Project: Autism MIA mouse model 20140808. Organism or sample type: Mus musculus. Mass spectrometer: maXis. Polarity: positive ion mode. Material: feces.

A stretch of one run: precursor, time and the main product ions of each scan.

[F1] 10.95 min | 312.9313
311.0905 172
306.9066 176
304.9069 191
299.9071 176
297.1550 214
295.9150 333
294.9186 999
293.0492 172
290.8917 214
277.0474 199
276.9038 306
270.8961 184
260.9077 195
258.9001 632
256.8915 180
254.8717 172
246.9599 172
245.0792 230
219.0514 176
212.0077 188
208.1142 199
191.0802 203
185.9641 199
183.0605 214
177.8944 230
177.0653 188
172.9643 234
170.0997 180

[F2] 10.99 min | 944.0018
940.9727 546
928.2557 754
876.6036 415
865.6582 396
859.1007 509
853.5671 320
849.9691 452
839.0363 848
834.3889 603
799.0959 792
770.8352 848
763.3839 377
756.6194 773
740.0943 603
738.1104 490
714.6968 773
693.5027 283
686.5037 264
676.7129 471
595.1028 679
571.2152 886
511.5907 679
451.4880 584
440.4696 641
399.2454 603
334.9415 999
290.0958 792
217.0786 829

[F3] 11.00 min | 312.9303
312.9261 369
302.9384 363
298.9062 333
294.9182 999
293.0191 375
292.0872 333
290.8922 303
280.0579 388
279.9947 400
276.9083 769
276.1715 291
275.9403 279
265.1090 339
262.9185 587
258.1108 339
257.0545 291
256.0290 266
255.0563 315
252.2884 272
248.8388 327
232.9532 339
224.8967 297
209.0336 345
191.9419 351
185.2059 291
184.1332 266
165.0065 303
133.1324 279

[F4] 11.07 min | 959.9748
959.9739 999
947.2767 165
945.0381 289
943.4006 289
876.7554 206
873.1970 371
865.7858 182
832.6369 182
826.2459 355
816.3931 182
785.6615 314
752.8273 173
707.3736 132
649.1238 248
393.1537 264
318.0876 50
73.0584 50

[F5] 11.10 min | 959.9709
957.9990 461
949.6348 327
944.0364 307
923.9404 115
876.6558 250
869.4116 692
846.9913 557
844.7532 999
842.5700 615
822.1362 730
730.9799 480
717.1862 730
565.1053 115
526.9230 327
470.1269 749
467.0150 768

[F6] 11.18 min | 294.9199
284.9540 854
282.9938 782
277.9190 724
276.9040 927
276.1496 796
270.0366 709
269.9320 825
268.9235 724
260.9232 941
259.8900 941
256.8441 695
254.1045 825
251.9095 767
246.0082 840
239.0441 753
235.1129 739
197.9328 811
195.0841 695
194.9925 739
194.1306 724
192.1210 695
189.0247 999
187.0642 680
185.9644 840
177.0444 782
151.1082 739
127.0412 739
85.9995 680

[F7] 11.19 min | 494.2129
494.2088 999
469.9937 325
466.8263 416
465.5469 333
458.3671 310
451.8684 333
440.7743 340
416.8859 394
406.7698 363
404.1872 325
398.8599 325
394.8474 333
370.9984 379
370.8720 303
368.8834 340
360.8498 325
353.2719 310
350.8616 379
350.1730 348
324.0667 303
306.3500 416
290.8889 363
274.9898 340
252.9110 379
231.0828 340
210.8862 333
199.1132 333
142.0469 310

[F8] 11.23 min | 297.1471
297.1447 999
295.2015 404
295.0888 397
294.9283 343
284.7863 374
278.9310 397
278.1047 397
272.9262 366
267.9071 404
262.8636 359
257.0673 389
251.9032 343
251.0267 359
250.9416 343
249.0615 381
230.0187 381
225.9595 381
221.2054 404
214.9132 351
213.0400 359
212.9065 435
207.8995 442
194.9120 602
174.0595 519
155.0419 374
153.0429 412
138.9651 389
126.0526 557

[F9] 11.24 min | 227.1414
224.9682 315
203.0739 285
201.0079 285
200.9450 351
200.0477 363
199.9268 363
198.9496 309
196.9242 303
191.9313 351
184.9671 999
183.0474 345
182.0426 272
181.1236 279
180.9425 400
178.1069 272
168.0419 279
166.9560 412
164.9171 297
156.0363 285
147.0538 321
142.9832 279
140.9599 279
121.0380 363
120.0773 309
115.1352 369
110.0361 297
104.9566 406
97.0663 297

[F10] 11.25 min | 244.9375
243.0852 295
240.1428 303
230.9278 999
227.0967 416
223.0784 310
215.1085 356
213.9144 348
213.0545 431
211.9906 416
208.9731 348
207.9368 484
207.0374 401
200.1377 310
197.9188 303
194.9119 356
187.0750 386
185.9562 363
181.0192 462
180.9256 439
180.1268 424
177.0417 303
168.0265 340
167.0896 439
147.0465 348
140.8725 340
139.0213 310
108.0490 295
98.9739 424

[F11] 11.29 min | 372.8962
372.9017 415
364.0949 237
358.1173 231
357.9217 258
355.9156 237
354.8847 999
342.8851 268
337.8888 273
334.9526 300
314.0336 231
312.9282 247
310.0294 268
309.9279 284
306.9004 279
303.0079 242
302.1363 258
293.9345 315
279.0673 268
271.0572 252
269.1031 279
262.0327 231
256.0037 258
250.1015 279
209.0452 263
192.1294 247
165.0500 226
158.0898 263
126.0191 268

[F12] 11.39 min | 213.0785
213.0748 161
200.9484 104
197.0970 100
195.9541 181
194.9536 116
175.8398 122
173.9677 124
172.9692 104
164.0982 102
163.9626 159
156.0311 131
154.9550 100
149.9906 100
149.9735 108
145.9513 106
143.9428 110
142.9809 287
142.0240 92
134.9780 104
134.9393 155
133.9790 999
124.9728 247
117.9665 90
116.9343 112
115.9695 285
106.9625 112
97.9624 108
79.9988 106

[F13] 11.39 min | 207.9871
195.0366 539
191.0419 486
186.9960 424
184.9659 999
178.0271 416
176.0455 451
175.9664 575
166.9558 442
161.9580 389
158.9782 460
157.0362 530
156.0237 477
152.9541 371
152.0186 389
150.0490 380
149.0593 486
140.0287 451
139.9911 504
132.0218 566
131.0002 495
125.0631 371
123.9692 371
121.9979 442
115.9687 380
112.9923 495
108.0757 371
98.9619 513
95.0608 416

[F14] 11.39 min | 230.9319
229.0769 435
227.9625 398
218.0491 472
210.9465 398
206.0085 509
205.9314 564
201.0273 407
199.9406 426
194.9089 407
192.9733 490
191.9444 546
187.1156 509
185.0352 453
183.9414 426
179.0740 416
177.1262 999
176.9251 518
175.9426 611
172.9618 490
164.9220 389
164.0677 472
163.9716 462
157.0212 416
155.1011 416
148.0923 462
141.0612 426
111.1107 546
97.9891 435

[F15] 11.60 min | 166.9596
165.0523 318
159.0309 481
152.9467 400
149.9541 291
148.9744 245
143.9882 772
143.9619 454
140.9479 145
139.9817 390
138.9602 345
134.9735 472
134.0009 518
133.9779 999
131.0526 599
127.0209 509
125.9835 372
125.0898 291
118.9534 381
115.9644 554
113.9604 390
110.0818 545
107.9600 481
101.9593 318
101.0657 400
98.9935 409
98.9516 527
97.9576 527
95.0569 336

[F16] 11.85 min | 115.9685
110.9765 698
91.8545 113
73.9140 113
61.2901 999

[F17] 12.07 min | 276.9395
260.1509 694
252.9606 509
252.0213 426
251.9091 472
242.9143 564
236.9607 453
235.9578 453
234.9899 444
234.9450 999
228.8917 500
222.1464 509
220.0590 407
216.9381 426
213.0512 462
205.0932 426
199.9517 490
198.9303 777
188.0360 435
186.0562 407
180.9464 888
180.0251 500
176.9012 444
166.1166 444
152.9467 435
135.9389 509
134.9396 721
133.9732 416
123.0499 453

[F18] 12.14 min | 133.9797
133.9780 999
126.9626 262
124.9964 241
124.9730 397
117.1257 71
116.9343 312
115.9644 574
106.9632 701
97.9596 645

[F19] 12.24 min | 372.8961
363.9585 284
357.8729 316
355.8864 303
354.8864 864
350.8807 303
348.8575 297
344.9281 329
344.7619 342
343.3604 329
342.1198 297
341.4030 367
338.9019 419
336.8666 999
327.9156 342
326.1070 309
324.3857 329
320.8570 316
319.0111 322
299.9077 342
266.0490 354
245.9055 277
233.1599 400
220.9956 277
195.0871 284
194.0941 277
185.1466 284
178.0965 374
176.9018 284

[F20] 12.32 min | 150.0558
150.0565 400
144.9754 445
132.0003 372
130.0032 400
128.9669 409
124.9765 972
110.9725 445
108.9956 336
106.9871 318
97.9557 999

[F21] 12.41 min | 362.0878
345.8886 469
335.1017 348
332.9576 417
331.9714 417
329.8879 382
328.9063 469
328.8774 391
323.9629 408
320.0630 478
315.1762 348
305.8665 348
300.9081 860
296.8780 391
290.9160 400
259.8196 443
258.0949 365
252.0201 382
248.9392 348
245.9178 391
230.9153 391
222.0047 382
194.9120 799
189.1341 452
163.0380 365
137.0450 382
136.0603 999
135.0597 469
120.0382 391

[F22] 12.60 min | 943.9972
939.3568 456
932.9565 282
929.5463 239
907.7419 500
890.3624 521
864.1493 955
851.7902 825
833.1141 521
830.8658 912
827.7278 782
811.2604 999
810.3432 716
808.7986 456
779.6601 130
752.8228 782
641.7994 630
545.3901 130
519.5776 130
291.0719 500
159.0261 803

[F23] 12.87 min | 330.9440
329.1874 422
295.0511 541
289.8925 440
285.1755 486
285.0110 495
282.9101 440
272.9217 458
270.0757 495
269.9254 440
266.0551 486
263.8606 623
251.9063 999
245.9114 541
235.0382 440
231.8982 458
229.0305 522
228.0205 449
222.9981 513
201.0304 467
199.9127 440
169.0202 412
154.9972 449
152.0703 403
146.9549 440
139.0072 541
136.9285 541
117.0677 403
114.0687 522

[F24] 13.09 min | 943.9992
943.9930 999
928.1691 43
876.1192 157
873.0848 94
866.0895 110
861.9631 118
861.6304 63
842.7538 161
827.7608 220
819.2017 102
817.6658 110
815.1603 177
798.9707 83
798.7852 181
702.7322 216
589.7537 94
581.0219 55
529.1613 110
474.4260 55
377.6801 224
231.0659 201

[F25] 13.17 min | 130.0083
127.9616 647
126.0412 833
118.9274 999
116.9322 795
110.0026 425
109.0018 814
100.9539 795

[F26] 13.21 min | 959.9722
957.9756 500
957.3030 338
934.8635 274
925.2156 709
909.7429 548
906.6747 451
894.6444 532
890.5275 596
872.0398 403
858.8606 290
858.7499 548
850.6636 387
846.9271 902
815.8762 467
809.8159 709
790.6968 500
760.3531 999
756.7606 467
755.9075 451
742.7300 370
741.7603 419
682.7878 500
628.7582 596
496.1957 419
492.3983 790
232.0948 564
223.0811 435
175.0339 645

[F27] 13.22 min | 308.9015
307.0369 409
300.8685 472
294.9217 390
289.0296 390
279.8845 445
272.0626 472
269.9480 463
269.9139 999
263.8765 418
260.9615 500
258.1424 445
256.0096 427
253.9711 445
250.9223 400
242.9299 454
239.9330 527
231.9101 490
231.0358 472
226.9466 427
224.9679 554
213.9753 390
202.0860 500
172.0947 590
171.0009 463
170.0972 518
169.0408 418
149.0885 418
61.9786 372

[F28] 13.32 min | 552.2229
552.2161 612
542.7244 999
536.1697 612
533.7597 666
527.1467 719
518.2185 569
508.2632 559
503.1883 559
502.2075 763
488.1324 601
487.2287 741
480.0675 612
470.5669 612
470.1702 612
467.3933 569
459.6747 698
457.7327 601
445.0340 580
437.7110 634
414.1861 698
404.6708 569
389.1938 559
383.1528 719
375.0574 591
273.1232 634
245.1075 569
212.0832 612
183.1038 569

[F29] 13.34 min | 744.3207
744.3205 999
741.9133 281
741.2473 181
715.4575 192
701.6747 181
690.5998 192
690.3803 185
670.1855 185
664.3763 192
662.2305 229
655.6970 181
626.2440 215
565.6545 181
552.3221 207
517.0654 185
455.0909 185
444.7367 196
407.1651 274
393.1820 185
382.1069 226
380.1504 181
315.0951 248
200.1125 200
186.0729 178
162.1146 259
140.0666 189
138.0561 200
96.0425 215

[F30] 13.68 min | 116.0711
114.0667 955
110.9705 912
99.5544 999
